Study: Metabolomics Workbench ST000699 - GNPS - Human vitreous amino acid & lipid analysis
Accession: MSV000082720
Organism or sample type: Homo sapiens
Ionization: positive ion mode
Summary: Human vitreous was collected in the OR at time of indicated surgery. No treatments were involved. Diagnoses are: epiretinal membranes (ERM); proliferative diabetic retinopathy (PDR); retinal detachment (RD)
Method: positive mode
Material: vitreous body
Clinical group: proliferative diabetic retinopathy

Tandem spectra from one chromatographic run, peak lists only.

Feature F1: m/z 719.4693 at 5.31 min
219.173 100.0%
496.280 19.2%
617.195 5.1%
646.374 3.5%
646.403 5.6%
659.205 3.9%
659.235 3.2%
702.446 93.8%
719.474 77.0%

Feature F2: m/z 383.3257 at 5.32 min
81.075 53.7%
95.087 23.3%
135.115 27.7%
172.938 20.9%
172.986 41.8%
218.957 23.5%
256.955 38.2%
278.983 39.8%
322.987 100.0%
324.330 28.6%
325.290 43.0%
366.375 60.9%

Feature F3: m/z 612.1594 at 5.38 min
207.030 7.8%
221.078 6.1%
223.062 34.4%
225.048 4.8%
281.051 75.9%
297.082 77.8%
299.059 24.0%
353.943 6.9%
355.070 100.0%
356.071 8.9%
371.105 10.6%
373.080 6.2%
487.061 9.1%
525.910 4.2%
550.033 3.2%
595.126 7.0%
595.142 24.0%
612.165 57.0%

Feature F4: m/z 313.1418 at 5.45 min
91.056 100.0%
149.022 97.2%
205.081 11.4%

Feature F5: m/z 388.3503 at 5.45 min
57.074 1.4%
89.060 1.8%
101.061 3.1%
129.056 9.8%
147.066 5.3%
241.176 2.9%
259.200 2.0%
263.251 4.0%
371.232 24.6%
371.296 3.6%
371.322 12.0%
388.356 100.0%

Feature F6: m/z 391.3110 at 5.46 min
71.088 3.0%
113.134 3.2%
149.024 100.0%
167.034 14.1%
279.160 6.2%

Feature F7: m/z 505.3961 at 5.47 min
59.064 100.0%
425.365 10.3%
470.376 67.3%
505.396 82.0%

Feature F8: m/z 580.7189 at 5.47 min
88.113 8.3%
395.142 10.8%
395.154 5.9%
413.296 12.0%
451.208 55.5%
507.278 33.3%
563.329 100.0%
580.721 42.5%

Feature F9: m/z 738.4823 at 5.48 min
88.113 10.8%
721.459 3.0%
738.487 100.0%

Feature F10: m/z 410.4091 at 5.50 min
59.061 24.6%
71.085 7.1%
149.022 83.6%
150.025 80.8%
151.030 46.5%
167.039 19.0%
168.038 32.0%
239.144 13.0%
280.159 14.0%
281.168 10.5%
393.285 100.0%
393.323 29.1%
393.366 8.3%
410.415 50.9%

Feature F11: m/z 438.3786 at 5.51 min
89.061 12.9%
133.085 30.1%
137.093 5.6%
177.115 23.7%
239.151 100.0%
303.180 4.1%
397.291 59.4%
421.323 38.9%
421.357 47.9%
438.377 63.8%

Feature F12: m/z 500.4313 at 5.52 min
101.056 2.6%
101.068 5.6%
156.140 3.9%
216.154 3.4%
216.168 3.8%
234.165 2.7%
325.318 14.4%
374.972 4.5%
440.411 5.5%
465.288 7.5%
500.432 100.0%

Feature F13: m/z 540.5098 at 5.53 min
59.062 48.4%
88.109 3.2%
89.061 3.2%
105.029 4.7%
147.064 4.2%
177.110 5.1%
191.101 6.3%
327.202 28.9%
523.412 37.5%
540.512 100.0%

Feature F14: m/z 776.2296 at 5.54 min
223.061 8.3%
266.995 2.9%
281.052 12.6%
285.010 2.0%
297.085 6.1%
299.064 3.1%
324.993 1.8%
341.017 13.3%
355.072 41.4%
359.028 1.7%
371.102 36.9%
389.120 3.2%
415.028 1.6%
415.045 3.2%
429.088 14.4%
445.121 22.7%
503.109 17.4%
519.140 5.7%
725.156 3.7%
731.961 1.3%
741.197 16.8%
776.230 100.0%

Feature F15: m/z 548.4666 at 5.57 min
100.112 3.8%
102.127 100.0%
291.119 3.7%
317.102 6.8%
377.134 7.4%
419.350 4.2%
451.361 17.0%
451.398 3.5%
468.389 22.3%
489.251 13.8%
507.260 7.3%
531.269 33.7%
531.416 25.0%
539.927 3.8%
548.461 47.6%

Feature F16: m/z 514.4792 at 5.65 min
88.114 100.0%
325.242 5.4%
353.269 7.7%
355.284 7.0%
426.977 3.1%
479.444 6.5%
497.429 4.1%
514.480 85.9%

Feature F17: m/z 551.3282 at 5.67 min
327.079 16.4%
383.140 33.8%
439.202 68.2%
495.264 46.3%
551.326 100.0%

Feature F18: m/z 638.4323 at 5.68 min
88.113 33.5%
223.053 2.8%
271.206 3.1%
279.112 3.1%
335.176 2.8%
453.125 2.7%
509.184 21.0%
565.244 10.7%
621.183 2.9%
621.310 87.7%
638.433 100.0%

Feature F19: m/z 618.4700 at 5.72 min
88.114 41.8%
149.023 1.6%
228.273 18.4%
391.279 8.0%
479.024 11.8%
531.410 12.5%
558.332 3.2%
562.401 49.4%
618.473 100.0%

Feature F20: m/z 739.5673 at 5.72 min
146.985 1.6%
556.505 22.2%
642.558 0.9%
678.323 1.3%
680.494 14.3%
680.521 4.7%
739.568 100.0%

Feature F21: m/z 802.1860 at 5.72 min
203.143 3.9%
219.175 100.0%
784.527 12.0%

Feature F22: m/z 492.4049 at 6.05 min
88.111 3.5%
102.128 100.0%
251.050 4.4%
363.173 20.8%
397.081 5.6%
411.102 9.5%
419.240 3.7%
475.208 5.1%
475.294 19.2%
475.322 7.6%
492.404 32.6%

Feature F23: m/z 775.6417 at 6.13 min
184.074 25.0%
717.591 100.0%
775.643 11.0%

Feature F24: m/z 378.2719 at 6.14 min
86.095 7.1%
104.110 7.3%
118.921 3.6%
125.001 4.3%
133.110 3.3%
136.930 2.2%
162.947 29.4%
180.953 2.6%
198.972 4.0%
201.154 5.4%
222.023 4.3%
256.964 3.8%
257.972 8.4%
264.270 15.3%
343.252 7.1%
369.270 35.8%
378.276 100.0%

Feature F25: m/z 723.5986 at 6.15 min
510.527 2.4%
516.513 1.1%
540.531 15.2%
664.524 29.7%
723.597 100.0%

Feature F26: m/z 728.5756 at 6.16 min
184.074 27.4%
556.506 22.1%
680.498 34.4%
717.590 100.0%
728.576 21.4%

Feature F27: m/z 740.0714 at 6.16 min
516.515 3.2%
556.507 78.3%
557.511 6.0%
680.499 100.0%
681.505 10.8%
740.074 4.1%

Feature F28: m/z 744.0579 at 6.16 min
86.101 1.5%
184.072 1.1%
476.311 1.8%
477.292 4.1%
477.305 2.7%
516.521 10.1%
534.531 5.7%
556.498 2.0%
556.525 2.0%
557.492 2.9%
557.522 2.9%
559.518 3.9%
680.503 8.6%
684.500 9.7%
711.414 3.3%
714.525 5.5%
739.589 3.4%
741.671 1.1%
744.051 100.0%

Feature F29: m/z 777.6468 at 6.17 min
184.074 15.3%
185.078 5.0%
718.597 14.8%
719.593 100.0%
739.570 8.3%
747.558 7.5%
777.647 14.0%

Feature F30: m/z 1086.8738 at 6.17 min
184.075 11.9%
680.485 4.2%
680.504 10.0%
717.594 100.0%
739.570 71.1%
1086.863 46.2%
